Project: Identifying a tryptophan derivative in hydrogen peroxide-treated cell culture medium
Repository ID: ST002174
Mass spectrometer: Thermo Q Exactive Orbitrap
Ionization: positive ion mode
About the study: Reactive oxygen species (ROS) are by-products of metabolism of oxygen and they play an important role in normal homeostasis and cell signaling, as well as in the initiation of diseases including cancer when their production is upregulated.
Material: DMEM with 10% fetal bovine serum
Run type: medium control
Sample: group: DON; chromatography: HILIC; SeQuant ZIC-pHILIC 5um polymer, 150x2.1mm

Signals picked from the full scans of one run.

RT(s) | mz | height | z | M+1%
1470 | 572.8184 | 1.0e5 | - | -
1470 | 928.2864 | 9.5e4 | - | -
1470 | 719.3024 | 9.4e4 | - | -
1470 | 677.3120 | 8.8e4 | - | -
1470 | 226.1918 | 8.5e4 | - | -
1470 | 461.6185 | 8.1e4 | - | -
1470 | 275.1570 | 7.9e4 | - | -
1470 | 846.7472 | 7.5e4 | - | -
1470 | 568.8731 | 7.2e4 | - | -
1470 | 353.4245 | 6.9e4 | - | -
1470 | 527.1022 | 6.9e4 | - | -
1470 | 340.5373 | 4.4e4 | - | -
1472 | 832.3116 | 3.1e5 | 2 | 62
1472 | 129.0066 | 2.2e5 | - | -
1472 | 466.8541 | 2.2e5 | - | -
1472 | 317.9149 | 2.1e5 | - | -
1472 | 848.7191 | 1.6e5 | - | -
1472 | 526.8306 | 1.4e5 | - | -
1472 | 689.7731 | 1.2e5 | - | -
1472 | 380.7621 | 1.1e5 | - | -
1472 | 700.7651 | 1.1e5 | - | -
1472 | 379.9151 | 1.1e5 | - | -
1472 | 422.8906 | 8.7e4 | - | -
1472 | 129.0558 | 8.2e4 | - | -
1472 | 169.0661 | 8.0e4 | - | -
1472 | 380.7387 | 7.7e4 | - | -
1472 | 792.2935 | 7.2e4 | - | -
1472 | 235.1149 | 7.1e4 | - | -
1472 | 145.9797 | 6.5e4 | - | -
1472 | 594.8321 | 6.5e4 | - | -
1472 | 357.9074 | 6.5e4 | - | -
1472 | 525.8979 | 5.8e4 | - | -
1472 | 208.8832 | 4.7e4 | - | -
1474 | 528.8545 | 3.5e5 | - | -
1474 | 749.8007 | 3.5e5 | - | -
1474 | 625.7872 | 3.5e5 | - | -
1474 | 583.8091 | 3.2e5 | - | -
1474 | 519.8365 | 3.2e5 | - | -
1474 | 147.9978 | 3.1e5 | - | -
1474 | 104.0085 | 3.1e5 | - | -
1474 | 667.7915 | 2.9e5 | - | -
1474 | 435.8541 | 2.9e5 | - | -
1474 | 874.3031 | 2.7e5 | - | -
1474 | 886.7651 | 2.6e5 | - | -
1474 | 823.7948 | 2.5e5 | 1 | 22
1474 | 251.9433 | 2.5e5 | - | -
1474 | 487.8407 | 2.4e5 | 1 | 52
1474 | 866.7558 | 2.3e5 | - | -
1474 | 863.8138 | 2.2e5 | - | -
1474 | 553.8125 | 2.0e5 | 1 | 57
1474 | 865.2846 | 1.9e5 | - | -
1474 | 958.2846 | 1.8e5 | - | -
1474 | 706.8397 | 1.8e5 | - | -
1474 | 296.8240 | 1.8e5 | - | -
1474 | 637.7949 | 1.8e5 | - | -
1474 | 128.8470 | 1.7e5 | - | -
1474 | 980.2659 | 1.7e5 | - | -
1474 | 413.8721 | 1.5e5 | - | -
1474 | 495.8815 | 1.5e5 | - | -
1474 | 549.3653 | 1.2e5 | - | -
1474 | 876.2749 | 1.2e5 | - | -
1474 | 930.7300 | 1.1e5 | - | -
1474 | 360.8768 | 1.1e5 | - | -
1474 | 918.2654 | 1.1e5 | 2 | 57
1474 | 877.7460 | 9.7e4 | - | -
1474 | 593.3296 | 9.7e4 | - | -
1474 | 960.2572 | 9.3e4 | - | -
1474 | 447.3464 | 9.2e4 | - | -
1474 | 142.9664 | 9.2e4 | - | -
1474 | 593.8051 | 9.1e4 | - | -
1474 | 510.8496 | 9.0e4 | - | -
1474 | 402.7353 | 8.6e4 | - | -
1474 | 628.3199 | 8.3e4 | - | -
1474 | 115.4044 | 7.3e4 | - | -
1474 | 226.1940 | 7.2e4 | - | -
1474 | 100.5297 | 7.1e4 | - | -
1474 | 660.7776 | 7.1e4 | - | -
1474 | 731.7646 | 6.8e4 | - | -
1474 | 69.8122 | 5.7e4 | - | -
1474 | 78.2675 | 5.7e4 | - | -
1474 | 647.7829 | 5.1e4 | - | -
1476 | 864.7829 | 5.2e5 | - | -
1476 | 759.3207 | 5.1e5 | - | -
1476 | 885.7951 | 4.8e5 | 1 | 36
1476 | 801.3120 | 4.2e5 | 2 | 143
1476 | 623.8277 | 4.2e5 | - | -
1476 | 634.8183 | 4.1e5 | - | -
1476 | 927.2852 | 3.8e5 | 2 | 65
1476 | 539.8454 | 3.7e5 | - | -
1476 | 537.8728 | 3.6e5 | - | -
1476 | 675.3385 | 3.6e5 | 2 | 58
1476 | 664.3478 | 3.6e5 | - | -
1476 | 342.8850 | 3.4e5 | - | -
1476 | 742.7556 | 3.3e5 | - | -
1476 | 517.8637 | 3.3e5 | - | -
1476 | 969.2753 | 3.1e5 | 2 | 111
1476 | 896.2838 | 3.0e5 | - | -
1476 | 954.6831 | 2.7e5 | - | -
1476 | 105.9878 | 2.7e5 | 1 | 16
1476 | 466.8857 | 2.7e5 | - | -
1476 | 603.8185 | 2.3e5 | - | -
1476 | 644.3386 | 2.1e5 | - | -
1476 | 813.7736 | 2.1e5 | - | -
1476 | 932.7012 | 2.0e5 | - | -
1476 | 748.8306 | 1.9e5 | - | -
1476 | 656.8324 | 1.6e5 | - | -
1476 | 602.3476 | 1.5e5 | - | -
1476 | 211.9511 | 1.5e5 | - | -
1476 | 455.8633 | 1.4e5 | - | -
1476 | 824.7650 | 1.4e5 | - | -
1476 | 949.2661 | 1.4e5 | 2 | 70
1476 | 837.7294 | 1.4e5 | - | -
1476 | 613.3383 | 1.3e5 | - | -
1476 | 762.7643 | 1.2e5 | - | -
1476 | 834.2843 | 1.1e5 | - | -
1476 | 380.7653 | 1.1e5 | - | -
1476 | 340.9970 | 1.1e5 | - | -
1476 | 921.7098 | 1.1e5 | - | -
1476 | 274.6604 | 1.0e5 | - | -
1476 | 580.8666 | 8.6e4 | - | -
1476 | 353.4275 | 8.5e4 | - | -
1476 | 753.7460 | 8.1e4 | - | -
1476 | 965.6747 | 7.3e4 | - | -
1476 | 303.5157 | 7.2e4 | - | -
1476 | 526.6645 | 7.0e4 | - | -
1476 | 129.3563 | 7.0e4 | - | -
1476 | 700.7964 | 6.7e4 | - | -
1476 | 226.9037 | 6.6e4 | - | -
1476 | 805.7580 | 6.6e4 | - | -
1476 | 972.7210 | 5.9e4 | - | -
1476 | 548.6311 | 5.4e4 | - | -
1476 | 106.9518 | 5.3e4 | - | -
1476 | 318.5885 | 5.1e4 | - | -
1478 | 698.7661 | 4.3e5 | - | -
1478 | 948.7649 | 3.7e5 | 1 | 26
1478 | 499.8268 | 3.6e5 | - | -
1478 | 506.8728 | 3.3e5 | - | -
1478 | 645.8094 | 2.7e5 | - | -
1478 | 770.3115 | 2.5e5 | - | -
1478 | 359.2391 | 2.5e5 | - | -
1478 | 938.2761 | 2.2e5 | - | -
1478 | 709.7822 | 2.1e5 | - | -
1478 | 297.0092 | 1.8e5 | - | -
1478 | 319.0035 | 1.8e5 | - | -
1478 | 855.7647 | 1.8e5 | - | -
1478 | 751.7734 | 1.7e5 | - | -
1478 | 128.5485 | 1.3e5 | - | -
1478 | 739.3115 | 1.3e5 | - | -
1478 | 781.3025 | 1.2e5 | - | -
1478 | 129.3599 | 1.2e5 | - | -
1478 | 127.9698 | 1.2e5 | - | -
1478 | 381.0340 | 1.2e5 | - | -
1478 | 866.7298 | 9.2e4 | - | -
1478 | 624.3294 | 8.9e4 | - | -
1478 | 276.9393 | 8.4e4 | - | -
1478 | 403.0287 | 8.0e4 | - | -
1478 | 859.7111 | 7.9e4 | - | -
1478 | 646.3108 | 6.7e4 | - | -
1478 | 795.7374 | 6.6e4 | - | -
1478 | 115.4035 | 5.8e4 | - | -
1478 | 822.7400 | 5.6e4 | - | -
1478 | 465.0638 | 5.3e4 | - | -
1481 | 999.7741 | 3.7e5 | - | -
1481 | 728.3207 | 3.3e5 | 2 | 59
1481 | 706.3386 | 3.1e5 | - | -
1481 | 687.8007 | 3.0e5 | - | -
1481 | 633.3476 | 2.6e5 | - | -
1481 | 622.3567 | 2.5e5 | - | -
1481 | 697.3208 | 2.0e5 | 2 | 50
1481 | 874.8038 | 1.9e5 | - | -
1481 | 910.7194 | 1.8e5 | - | -
1481 | 678.7689 | 1.6e5 | - | -
1481 | 655.3296 | 1.5e5 | - | -
1481 | 340.9947 | 1.4e5 | - | -
1481 | 593.8311 | 1.4e5 | - | -
1481 | 318.7984 | 1.2e5 | - | -
1481 | 296.8266 | 1.1e5 | - | -
1481 | 870.7006 | 1.1e5 | - | -
1481 | 128.9720 | 9.3e4 | - | -
1481 | 941.7189 | 8.9e4 | - | -
1481 | 529.3561 | 8.7e4 | - | -
1481 | 981.7371 | 8.7e4 | - | -
1481 | 128.8553 | 7.4e4 | - | -
1481 | 433.8816 | 6.8e4 | - | -
1481 | 803.2853 | 6.7e4 | - | -
1481 | 88.3561 | 5.5e4 | - | -
1481 | 868.7299 | 5.3e4 | - | -
1481 | 447.0161 | 4.9e4 | - | -
1481 | 446.6759 | 4.2e4 | - | -
1483 | 990.7557 | 5.1e5 | 1 | 18
1483 | 707.8101 | 4.7e5 | - | -
1483 | 812.3026 | 3.4e5 | - | -
1483 | 875.7744 | 3.2e5 | - | -
1483 | 605.7911 | 3.1e5 | - | -
1483 | 102.9745 | 2.6e5 | - | -
1483 | 497.8543 | 2.5e5 | - | -
1483 | 475.8725 | 2.4e5 | - | -
1483 | 916.2937 | 2.3e5 | - | -
1483 | 854.7949 | 1.8e5 | - | -
1483 | 360.9215 | 1.3e5 | - | -
